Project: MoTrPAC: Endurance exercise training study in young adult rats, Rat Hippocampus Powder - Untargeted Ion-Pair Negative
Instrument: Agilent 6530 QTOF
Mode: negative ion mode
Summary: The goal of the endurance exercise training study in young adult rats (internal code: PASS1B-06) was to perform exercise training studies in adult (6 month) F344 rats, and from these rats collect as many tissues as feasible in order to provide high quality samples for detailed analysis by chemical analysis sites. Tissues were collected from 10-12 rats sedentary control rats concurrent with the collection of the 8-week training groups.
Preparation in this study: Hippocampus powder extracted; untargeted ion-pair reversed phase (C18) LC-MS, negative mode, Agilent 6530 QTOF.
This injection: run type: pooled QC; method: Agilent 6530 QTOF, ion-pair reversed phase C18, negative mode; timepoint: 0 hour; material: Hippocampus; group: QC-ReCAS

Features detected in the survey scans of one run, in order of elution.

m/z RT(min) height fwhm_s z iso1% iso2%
786.055 13.74 1.6e3 26 - - -
764.040 13.74 1.5e3 7 - - -
899.068 13.74 1.4e3 6 - - -
890.068 13.74 1.4e3 30 - - -
882.066 13.74 1.3e3 28 - - -
587.012 13.74 1.3e3 11 - - -
583.011 13.74 1.2e3 11 - - -
914.057 13.74 1.2e3 9 - - -
561.011 13.74 1.1e3 8 - - -
887.052 13.74 1.1e3 25 - - -
925.074 13.74 1.1e3 6 - - -
876.073 13.74 1.0e3 23 - - -
402.298 13.74 1.0e3 36 - - -
628.036 13.74 9.5e2 10 - - -
636.018 13.74 8.9e2 5 - - -
967.056 13.74 8.9e2 15 - - -
401.899 13.76 3.2e3 58 - - -
871.627 13.76 2.0e3 4 - - -
766.050 13.76 1.8e3 48 - - -
840.064 13.76 1.7e3 19 - - -
852.061 13.76 1.5e3 30 - - -
619.023 13.76 1.5e3 10 - - -
740.040 13.76 1.4e3 16 - - -
793.524 13.76 1.3e3 5 - - -
621.014 13.76 1.2e3 13 - - -
912.062 13.76 9.9e2 19 - - -
313.238 13.77 2.2e3 5 - - -
471.264 13.77 2.0e3 18 - - -
793.579 13.77 1.9e3 4 - - -
376.234 13.77 1.8e3 8 - - -
398.216 13.77 1.8e3 4 - - -
825.042 13.77 1.5e3 17 - - -
860.064 13.77 1.5e3 18 - - -
854.066 13.77 1.5e3 13 - - -
738.049 13.77 1.4e3 10 - - -
985.010 13.77 1.3e3 17 - - -
867.057 13.77 1.3e3 8 - - -
931.049 13.77 9.5e2 21 - - -
63.993 13.77 9.3e2 7 - - -
995.662 13.79 3.2e3 5 1 61 -
